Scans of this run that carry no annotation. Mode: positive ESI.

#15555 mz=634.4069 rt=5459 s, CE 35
mzs = { 313.377, 407.428, 493.386, 591.221, 616.459 };
intensities = { 21, 8, 100, 15, 59 };

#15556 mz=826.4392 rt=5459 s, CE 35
mzs = { 307.315, 632.434, 646.387, 664.272, 794.344 };
intensities = { 2, 11, 17, 100, 3 };

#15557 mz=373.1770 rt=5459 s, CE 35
mzs = { 112.940, 124.003, 129.092, 153.157, 190.905, 216.164, 221.186, 251.316, 255.286, 265.292, 273.340, 274.115, 279.262, 280.271, 293.279, 299.193, 300.264, 315.106, 325.135, 326.204, 332.391, 336.908, 339.309, 349.175, 355.226, 356.358, 358.077, 363.429 };
intensities = { 8, 20, 7, 8, 15, 18, 23, 6, 20, 9, 14, 26, 15, 12, 24, 16, 16, 10, 16, 8, 10, 12, 22, 22, 29, 100, 12, 7 };

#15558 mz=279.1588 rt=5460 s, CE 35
mzs = { 84.926, 94.976, 106.083, 109.102, 119.052, 123.165, 125.035, 150.945, 154.172, 160.810, 165.051, 166.955, 187.026, 189.188, 191.152, 195.084, 201.032, 203.089, 205.017, 208.901, 218.961, 221.141, 234.934, 243.255, 250.204, 251.124, 261.112, 263.117 };
intensities = { 10, 5, 4, 7, 4, 4, 14, 15, 5, 4, 7, 9, 10, 5, 9, 32, 10, 8, 14, 8, 6, 46, 25, 23, 11, 10, 100, 6 };

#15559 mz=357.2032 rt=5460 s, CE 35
mzs = { 257.106, 258.130, 322.303, 340.302, 341.140 };
intensities = { 43, 100, 3, 13, 4 };

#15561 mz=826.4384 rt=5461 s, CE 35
mzs = { 414.300, 632.387, 646.316, 664.274 };
intensities = { 2, 15, 17, 100 };

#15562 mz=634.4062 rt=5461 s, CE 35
mzs = { 237.209, 282.312, 313.362, 407.273, 493.363, 536.653, 591.271, 616.468 };
intensities = { 3, 8, 21, 8, 100, 2, 15, 57 };

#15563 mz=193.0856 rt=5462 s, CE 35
mzs = { 107.054, 133.082, 135.008, 161.050, 163.030, 164.951, 175.036 };
intensities = { 5, 2, 26, 21, 53, 100, 3 };

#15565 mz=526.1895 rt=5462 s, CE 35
mzs = { 208.924, 234.073, 251.182, 308.005, 354.302, 367.264, 369.207, 375.382, 383.201, 386.126, 389.416, 393.351, 413.936, 428.064, 434.767, 448.155, 449.296, 450.200, 451.985, 465.058, 485.097, 490.268, 492.389, 494.306, 499.067, 507.650, 508.458, 509.397 };
intensities = { 16, 19, 30, 13, 13, 28, 38, 34, 22, 16, 24, 13, 16, 17, 14, 18, 48, 13, 30, 13, 37, 27, 20, 31, 26, 100, 54, 14 };

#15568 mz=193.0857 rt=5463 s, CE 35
mzs = { 106.968, 133.010, 134.991, 160.987, 163.044, 164.916 };
intensities = { 5, 2, 24, 15, 52, 100 };

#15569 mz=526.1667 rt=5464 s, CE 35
mzs = { 197.176, 203.235, 219.061, 239.010, 250.154, 268.166, 279.177, 327.059, 337.401, 338.188, 340.972, 353.216, 361.259, 363.418, 384.424, 398.799, 408.320, 411.215, 425.137, 437.337, 438.469, 465.407, 480.315, 489.421, 491.570, 495.222, 507.290, 508.724 };
intensities = { 17, 20, 13, 14, 15, 26, 15, 22, 18, 15, 38, 15, 28, 14, 23, 14, 16, 21, 19, 15, 29, 51, 15, 18, 15, 13, 21, 100 };

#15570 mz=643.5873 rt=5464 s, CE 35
mzs = { 214.165, 237.139, 307.032, 309.337, 341.317, 365.258, 393.768, 399.331, 413.079, 417.250, 434.456, 437.050, 443.118, 492.232, 513.008, 523.219, 525.546, 555.292, 569.184, 581.649, 584.811, 585.672, 597.223, 600.268, 609.210, 613.377, 624.833, 625.552 };
intensities = { 30, 27, 24, 45, 24, 51, 35, 32, 32, 19, 25, 22, 20, 24, 34, 27, 26, 43, 34, 25, 26, 41, 22, 26, 51, 19, 100, 59 };

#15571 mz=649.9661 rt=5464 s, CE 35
mzs = { 271.229, 281.352, 296.257, 297.122, 319.217, 348.269, 353.193, 363.277, 364.116, 365.279, 404.430, 461.203, 477.512, 519.143, 529.414, 534.454, 536.533, 547.357, 561.307, 589.530, 590.655, 592.705, 614.686, 617.247, 623.518, 631.496, 632.356, 633.276 };
intensities = { 37, 13, 15, 9, 15, 10, 8, 16, 13, 8, 13, 11, 18, 15, 9, 9, 9, 19, 9, 43, 8, 14, 10, 8, 8, 100, 9, 8 };

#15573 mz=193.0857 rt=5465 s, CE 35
mzs = { 106.985, 135.009, 160.995, 163.044, 164.944 };
intensities = { 5, 25, 14, 50, 100 };

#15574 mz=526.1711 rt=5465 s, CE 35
mzs = { 169.173, 195.197, 205.196, 221.153, 235.243, 236.209, 279.155, 318.950, 327.356, 348.272, 355.260, 380.257, 400.461, 404.046, 405.068, 407.385, 417.409, 423.292, 424.083, 430.515, 438.256, 451.362, 466.237, 468.194, 479.336, 507.445, 508.744, 509.415 };
intensities = { 16, 54, 13, 27, 13, 14, 19, 36, 58, 14, 15, 29, 29, 13, 20, 25, 13, 21, 14, 28, 14, 16, 38, 15, 22, 87, 71, 100 };

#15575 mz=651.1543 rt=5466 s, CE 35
mzs = { 270.999, 272.031, 434.259, 476.129, 492.460, 493.385, 519.247, 520.197, 566.103, 633.585, 634.312 };
intensities = { 100, 89, 6, 4, 2, 3, 26, 79, 7, 7, 3 };

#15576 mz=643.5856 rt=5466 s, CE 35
mzs = { 292.788, 337.214, 351.424, 372.855, 381.375, 383.256, 397.348, 418.718, 427.403, 433.376, 438.304, 439.277, 455.513, 510.518, 513.419, 543.430, 554.669, 555.529, 557.645, 564.488, 571.253, 577.538, 579.557, 607.685, 611.369, 620.010, 625.284, 626.420 };
intensities = { 8, 19, 8, 6, 10, 17, 7, 7, 10, 9, 8, 18, 15, 12, 22, 6, 16, 8, 12, 31, 7, 9, 21, 24, 17, 9, 100, 15 };

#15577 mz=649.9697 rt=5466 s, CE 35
mzs = { 212.798, 271.015, 297.963, 379.324, 393.195, 421.512, 449.254, 461.373, 477.502, 505.243, 519.373, 537.345, 557.400, 561.600, 575.420, 576.172, 589.434, 591.342, 592.543, 593.224, 594.468, 603.499, 606.361, 608.849, 613.177, 624.228, 631.445, 632.295 };
intensities = { 10, 13, 10, 15, 11, 15, 9, 20, 9, 9, 12, 9, 8, 13, 15, 10, 35, 13, 22, 10, 22, 18, 12, 9, 25, 17, 100, 11 };

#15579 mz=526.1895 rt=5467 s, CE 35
mzs = { 192.056, 220.054, 239.881, 283.287, 295.055, 338.282, 349.378, 353.124, 379.304, 394.055, 424.224, 431.448, 443.481, 444.482, 449.312, 451.835, 463.308, 465.429, 466.395, 468.499, 480.516, 482.320, 489.365, 498.024, 507.380, 508.327, 509.159, 510.171 };
intensities = { 17, 36, 18, 26, 19, 31, 22, 16, 17, 23, 18, 24, 22, 15, 37, 15, 18, 16, 74, 32, 40, 17, 17, 23, 100, 54, 61, 14 };

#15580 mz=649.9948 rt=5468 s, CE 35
mzs = { 232.987, 237.220, 254.143, 269.238, 271.142, 307.085, 361.069, 363.104, 393.242, 417.093, 427.247, 428.793, 431.432, 463.323, 475.286, 516.626, 524.583, 527.387, 529.273, 538.742, 544.867, 547.455, 561.470, 587.201, 593.185, 613.351, 631.643, 632.443 };
intensities = { 17, 14, 16, 14, 26, 26, 13, 28, 14, 14, 15, 19, 22, 29, 19, 14, 14, 15, 18, 35, 24, 25, 20, 25, 100, 34, 63, 30 };

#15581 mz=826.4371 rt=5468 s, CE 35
mzs = { 401.317, 415.041, 615.530, 632.406, 633.334, 646.347, 647.434, 664.696, 665.344, 697.389 };
intensities = { 2, 2, 2, 4, 29, 9, 21, 77, 100, 3 };

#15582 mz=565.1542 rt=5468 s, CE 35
mzs = { 271.104, 403.100, 433.068, 505.521, 529.530, 546.511, 547.384 };
intensities = { 100, 4, 32, 2, 2, 4, 4 };

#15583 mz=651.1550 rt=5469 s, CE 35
mzs = { 271.064, 272.036, 401.472, 403.653, 433.016, 434.199, 435.388, 476.187, 493.341, 494.278, 519.166, 520.076, 529.373, 535.111, 565.785, 577.406, 599.320, 605.277, 607.916, 633.491, 634.405 };
intensities = { 100, 81, 3, 5, 2, 11, 3, 6, 6, 2, 23, 80, 2, 5, 16, 5, 3, 2, 2, 17, 8 };

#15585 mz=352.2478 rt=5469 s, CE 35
mzs = { 149.159, 155.918, 174.824, 180.976, 190.143, 192.211, 209.231, 210.931, 217.091, 226.064, 235.226, 247.293, 248.257, 250.230, 260.102, 269.273, 276.242, 280.813, 283.291, 290.068, 308.305, 309.168, 311.335, 316.278, 324.229, 334.253, 335.270, 337.308 };
intensities = { 4, 5, 6, 4, 2, 2, 5, 4, 3, 4, 4, 5, 2, 3, 4, 6, 5, 3, 3, 10, 3, 4, 19, 2, 6, 100, 29, 3 };

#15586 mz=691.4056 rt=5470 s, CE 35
mzs = { 205.150, 233.282, 345.298, 353.315, 357.122, 359.242, 391.161, 409.452, 441.108, 455.506, 457.465, 461.210, 469.388, 483.568, 485.003, 493.352, 501.384, 503.288, 511.397, 517.304, 527.266, 529.410, 547.326, 571.473, 627.698, 637.351, 655.546, 673.414 };
intensities = { 3, 4, 3, 3, 24, 3, 5, 3, 4, 4, 4, 4, 3, 4, 3, 3, 5, 3, 28, 3, 3, 100, 6, 5, 7, 3, 5, 50 };

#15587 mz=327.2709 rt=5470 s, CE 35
mzs = { 108.944, 122.896, 137.031, 165.024, 170.970, 175.024, 181.110, 182.973, 196.937, 213.168, 215.056, 227.046, 233.269, 234.987, 249.148, 251.068, 253.041, 255.125, 269.175, 271.101, 283.268, 287.165, 288.065, 293.115, 297.239, 311.281, 312.271, 314.081 };
intensities = { 3, 3, 6, 3, 5, 6, 3, 6, 7, 5, 4, 5, 3, 3, 7, 7, 30, 12, 7, 4, 7, 3, 3, 6, 10, 100, 6, 5 };

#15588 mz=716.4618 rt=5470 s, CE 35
mzs = { 221.227, 265.202, 268.956, 288.234, 373.262, 385.969, 388.197, 397.029, 403.426, 447.392, 461.348, 469.212, 487.364, 519.426, 525.930, 528.995, 595.230, 612.838, 624.491, 631.509, 649.338, 657.671, 658.480, 663.325, 680.420, 681.318, 697.495, 699.189 };
intensities = { 2, 3, 3, 2, 4, 3, 3, 2, 2, 3, 4, 3, 30, 28, 3, 3, 14, 3, 2, 5, 4, 2, 3, 40, 10, 13, 4, 100 };

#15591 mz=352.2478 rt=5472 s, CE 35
mzs = { 122.935, 125.165, 176.813, 187.134, 187.800, 189.062, 220.151, 221.264, 225.793, 230.098, 239.020, 244.094, 254.905, 262.100, 269.287, 275.173, 280.061, 281.954, 285.337, 292.204, 299.208, 302.237, 311.197, 317.197, 323.172, 324.388, 334.279, 335.224 };
intensities = { 3, 6, 5, 4, 3, 4, 3, 5, 10, 17, 10, 4, 7, 5, 8, 8, 5, 6, 5, 22, 4, 7, 33, 4, 7, 6, 100, 40 };

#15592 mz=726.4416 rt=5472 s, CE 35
mzs = { 279.128, 297.190, 307.346, 389.265, 401.215, 419.263, 423.281, 441.161, 461.357, 493.478, 511.525, 528.799, 529.404, 547.203, 597.483, 605.357, 613.055, 639.384, 655.338, 659.774, 673.334, 691.321, 695.116, 707.757, 708.667, 709.523 };
intensities = { 3, 10, 8, 3, 2, 7, 2, 2, 6, 4, 16, 6, 100, 8, 4, 2, 2, 3, 3, 2, 10, 13, 2, 7, 2, 3 };

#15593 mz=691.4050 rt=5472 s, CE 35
mzs = { 223.202, 227.212, 257.043, 277.146, 295.203, 356.997, 359.445, 419.180, 437.454, 441.237, 445.315, 455.325, 469.431, 471.430, 474.964, 495.512, 501.400, 511.434, 529.402, 547.380, 561.357, 601.223, 617.378, 631.677, 632.536, 637.602, 655.404, 673.355 };
intensities = { 7, 4, 4, 4, 6, 14, 5, 6, 4, 5, 4, 7, 4, 5, 5, 5, 9, 40, 100, 9, 8, 4, 5, 5, 5, 4, 18, 55 };

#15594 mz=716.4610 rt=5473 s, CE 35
mzs = { 253.303, 307.227, 329.251, 352.917, 373.177, 401.159, 416.894, 437.660, 438.373, 446.285, 461.363, 473.521, 487.524, 505.130, 518.895, 519.508, 554.642, 563.395, 575.380, 595.340, 631.341, 643.131, 663.430, 669.809, 680.442, 681.186, 698.567, 699.217 };
intensities = { 3, 8, 3, 4, 3, 3, 4, 4, 4, 3, 6, 3, 41, 4, 3, 36, 3, 3, 5, 19, 7, 4, 38, 5, 13, 30, 9, 100 };

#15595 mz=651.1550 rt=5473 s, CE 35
mzs = { 270.999, 272.034, 395.181, 401.427, 404.255, 405.758, 433.274, 434.182, 476.038, 484.456, 493.471, 494.433, 502.247, 519.005, 520.115, 565.969, 592.497, 633.377, 634.577 };
intensities = { 80, 100, 2, 3, 5, 3, 3, 8, 3, 2, 8, 5, 2, 21, 98, 7, 3, 9, 6 };

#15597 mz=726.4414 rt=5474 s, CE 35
mzs = { 229.141, 297.223, 306.784, 357.372, 393.406, 409.288, 419.415, 426.904, 437.442, 461.353, 485.380, 493.196, 501.516, 511.339, 529.395, 547.332, 597.751, 604.734, 605.521, 606.930, 626.327, 655.529, 673.410, 691.173, 708.611, 709.353 };
intensities = { 2, 3, 3, 2, 2, 2, 3, 2, 6, 9, 3, 4, 6, 11, 100, 14, 5, 3, 3, 2, 2, 3, 9, 11, 6, 3 };

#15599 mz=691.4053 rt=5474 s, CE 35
mzs = { 213.086, 221.121, 302.936, 307.166, 336.980, 357.239, 433.291, 441.154, 481.495, 489.009, 501.464, 503.290, 511.499, 519.429, 529.381, 531.460, 545.408, 547.278, 618.749, 619.554, 630.690, 631.497, 632.473, 633.428, 635.477, 655.464, 672.839, 673.534 };
intensities = { 4, 3, 4, 5, 4, 12, 4, 6, 3, 3, 10, 3, 26, 3, 100, 3, 3, 4, 5, 5, 3, 3, 3, 6, 3, 13, 5, 41 };

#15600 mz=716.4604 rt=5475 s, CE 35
mzs = { 287.156, 309.165, 358.827, 373.281, 383.162, 390.322, 395.327, 469.227, 487.430, 504.694, 519.158, 519.780, 525.715, 542.013, 543.808, 573.249, 595.176, 613.211, 627.429, 649.301, 658.555, 663.238, 669.599, 672.714, 680.375, 681.152, 698.568, 699.186 };
intensities = { 3, 5, 4, 3, 4, 4, 6, 4, 64, 3, 29, 9, 8, 5, 4, 4, 11, 28, 4, 8, 4, 96, 5, 3, 17, 34, 23, 100 };

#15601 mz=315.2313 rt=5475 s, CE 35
mzs = { 120.960, 136.978, 145.141, 171.176, 173.064, 175.187, 255.228, 265.272, 283.193, 297.105 };
intensities = { 2, 4, 2, 4, 13, 2, 2, 11, 100, 8 };

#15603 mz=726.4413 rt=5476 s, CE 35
mzs = { 223.114, 292.318, 297.156, 307.338, 320.736, 335.263, 364.296, 391.421, 392.405, 419.488, 437.318, 456.255, 461.393, 479.302, 511.427, 529.422, 545.500, 547.236, 563.344, 599.681, 605.366, 612.641, 655.454, 668.354, 673.213, 691.251, 707.490, 708.489 };
intensities = { 3, 3, 7, 5, 3, 3, 5, 3, 3, 7, 3, 3, 18, 3, 51, 100, 3, 10, 3, 3, 6, 3, 4, 5, 21, 23, 11, 5 };

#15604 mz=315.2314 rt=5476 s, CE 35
mzs = { 111.079, 137.045, 145.116, 171.157, 173.173, 265.287, 283.172, 297.093 };
intensities = { 2, 8, 3, 4, 11, 11, 100, 8 };

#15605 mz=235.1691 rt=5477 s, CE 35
mzs = { 94.946, 107.044, 108.987, 111.070, 118.904, 121.080, 123.120, 125.102, 133.139, 135.038, 137.009, 141.042, 144.955, 147.139, 151.001, 161.062, 165.017, 173.105, 175.121, 177.199, 179.077, 189.081, 191.234, 193.123, 199.195, 207.231, 217.111, 220.191 };
intensities = { 3, 2, 2, 2, 5, 12, 5, 6, 4, 2, 8, 5, 2, 4, 7, 4, 3, 2, 17, 3, 100, 45, 2, 6, 4, 9, 59, 3 };

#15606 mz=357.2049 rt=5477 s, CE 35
mzs = { 161.020, 174.940, 189.164, 197.213, 199.159, 209.073, 223.140, 247.141, 257.125, 269.120, 282.924, 287.160, 297.183, 311.207, 321.250, 325.341, 329.207, 338.390, 339.278 };
intensities = { 2, 3, 4, 2, 2, 3, 3, 10, 100, 3, 3, 3, 2, 4, 6, 10, 4, 15, 64 };

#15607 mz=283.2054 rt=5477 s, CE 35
mzs = { 95.114, 109.078, 119.030, 134.971, 145.016, 147.131, 149.114, 154.998, 157.071, 159.012, 169.000, 171.098, 173.072, 175.067, 177.123, 183.097, 187.011, 209.133, 223.140, 225.225, 227.212, 237.101, 239.288, 241.141, 247.230, 255.082, 265.176, 267.032 };
intensities = { 4, 4, 3, 6, 3, 6, 4, 3, 3, 5, 7, 6, 22, 3, 3, 5, 3, 13, 16, 17, 2, 7, 7, 3, 9, 6, 100, 2 };

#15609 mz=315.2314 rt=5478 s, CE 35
mzs = { 137.084, 145.136, 171.152, 173.128, 265.221, 283.182, 297.130 };
intensities = { 7, 3, 6, 14, 9, 100, 5 };

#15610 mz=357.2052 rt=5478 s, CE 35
mzs = { 174.918, 177.078, 183.187, 189.243, 196.117, 205.148, 209.056, 213.093, 224.867, 229.156, 247.182, 257.146, 269.076, 275.260, 284.324, 301.068, 311.221, 312.240, 312.986, 315.308, 321.298, 325.356, 329.397, 338.395, 339.353, 340.097 };
intensities = { 3, 2, 3, 3, 4, 3, 3, 3, 5, 4, 11, 100, 3, 4, 2, 2, 3, 4, 2, 6, 3, 7, 3, 20, 67, 3 };

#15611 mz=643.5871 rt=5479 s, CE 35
mzs = { 209.065, 295.053, 299.040, 307.163, 325.380, 337.325, 352.673, 355.205, 377.426, 383.107, 396.454, 414.028, 429.307, 437.405, 439.437, 457.681, 481.198, 497.179, 513.222, 525.451, 541.357, 553.521, 560.907, 569.262, 599.732, 613.474, 624.833, 625.674 };
intensities = { 16, 16, 33, 16, 31, 18, 20, 20, 16, 17, 16, 14, 15, 15, 23, 14, 17, 33, 30, 19, 32, 21, 24, 34, 23, 18, 33, 100 };

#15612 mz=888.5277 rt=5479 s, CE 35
mzs = { 251.179, 297.190, 455.082, 463.230, 468.395, 511.311, 520.231, 529.421, 556.787, 558.312, 565.234, 604.760, 637.548, 655.429, 673.305, 700.444, 725.444, 726.275, 772.013, 784.516, 790.560, 799.754, 801.501, 810.053, 830.504, 844.381, 845.508, 870.940 };
intensities = { 14, 7, 6, 15, 6, 6, 9, 100, 8, 7, 6, 13, 22, 7, 61, 9, 13, 9, 7, 8, 17, 15, 19, 8, 6, 6, 7, 9 };

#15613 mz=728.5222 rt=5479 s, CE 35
mzs = { 285.259, 337.169, 340.058, 361.417, 421.237, 442.236, 457.275, 484.284, 503.335, 530.519, 531.540, 537.306, 552.382, 557.396, 567.272, 597.021, 599.565, 614.299, 642.278, 657.612, 667.285, 670.592, 684.543, 692.910, 693.556, 694.474, 710.454, 711.364 };
intensities = { 12, 10, 12, 12, 36, 10, 14, 10, 17, 22, 25, 22, 11, 11, 17, 12, 100, 18, 26, 12, 10, 16, 14, 40, 10, 20, 85, 24 };

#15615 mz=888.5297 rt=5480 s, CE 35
mzs = { 315.065, 362.985, 415.436, 441.300, 455.675, 461.475, 502.540, 511.578, 525.212, 529.539, 541.320, 545.258, 546.532, 580.799, 602.384, 637.016, 673.312, 691.349, 696.677, 701.830, 724.464, 754.550, 755.671, 794.549, 828.700, 844.101, 856.037, 870.165 };
intensities = { 5, 6, 6, 10, 12, 6, 5, 6, 14, 100, 6, 19, 7, 8, 6, 6, 25, 30, 10, 5, 8, 9, 7, 5, 8, 6, 7, 5 };

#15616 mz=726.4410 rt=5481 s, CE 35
mzs = { 214.014, 258.217, 317.099, 343.219, 345.120, 351.242, 385.227, 399.333, 420.269, 421.829, 461.273, 479.333, 486.451, 494.576, 502.971, 511.400, 512.268, 530.340, 547.259, 548.701, 583.358, 593.353, 598.512, 667.496, 674.391, 691.377, 692.491, 709.290 };
intensities = { 15, 26, 26, 21, 16, 14, 21, 17, 24, 19, 35, 27, 14, 15, 18, 14, 46, 100, 22, 17, 22, 16, 15, 25, 26, 23, 52, 68 };

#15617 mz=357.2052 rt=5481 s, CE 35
mzs = { 149.118, 156.992, 162.974, 164.901, 189.071, 191.096, 194.862, 195.972, 198.779, 241.255, 247.248, 251.064, 255.287, 257.207, 266.966, 269.183, 271.192, 273.320, 282.946, 311.000, 316.281, 321.076, 325.319, 329.046, 332.957, 335.139, 338.385, 339.356 };
intensities = { 4, 3, 4, 3, 3, 3, 5, 3, 3, 5, 22, 3, 3, 95, 4, 3, 6, 4, 9, 7, 3, 9, 11, 4, 4, 4, 29, 100 };

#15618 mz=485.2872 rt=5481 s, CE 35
mzs = { 210.806, 222.989, 255.265, 279.068, 295.202, 297.260, 301.831, 313.097, 317.690, 325.135, 333.237, 341.359, 350.677, 353.340, 354.410, 355.136, 360.120, 367.404, 396.366, 397.205, 399.419, 411.054, 412.502, 425.285, 449.132, 451.486, 453.255, 467.311 };
intensities = { 43, 14, 11, 27, 32, 12, 11, 27, 11, 16, 26, 14, 11, 30, 14, 13, 15, 11, 12, 15, 18, 12, 12, 25, 16, 17, 21, 100 };

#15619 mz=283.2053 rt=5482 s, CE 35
mzs = { 94.917, 109.065, 122.936, 135.015, 137.049, 145.100, 147.049, 149.123, 157.033, 159.057, 169.086, 171.065, 173.152, 183.200, 185.073, 187.172, 189.233, 209.057, 213.197, 223.155, 225.181, 227.036, 237.094, 239.218, 241.126, 247.204, 255.215, 265.144 };
intensities = { 7, 5, 5, 5, 4, 4, 6, 4, 8, 4, 7, 5, 21, 5, 3, 3, 4, 18, 5, 15, 14, 4, 7, 12, 7, 9, 5, 100 };

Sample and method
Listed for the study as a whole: Petroselinum crispum, blank sample
Acquired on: LTQ-FT (Thermo Fisher Scientific)
This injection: tissue: shoot; organism: Petroselinum crispum; treatment: greenhouse grown; cultivar: Paramount
Title: LC-MS analysis of parsley
Accession: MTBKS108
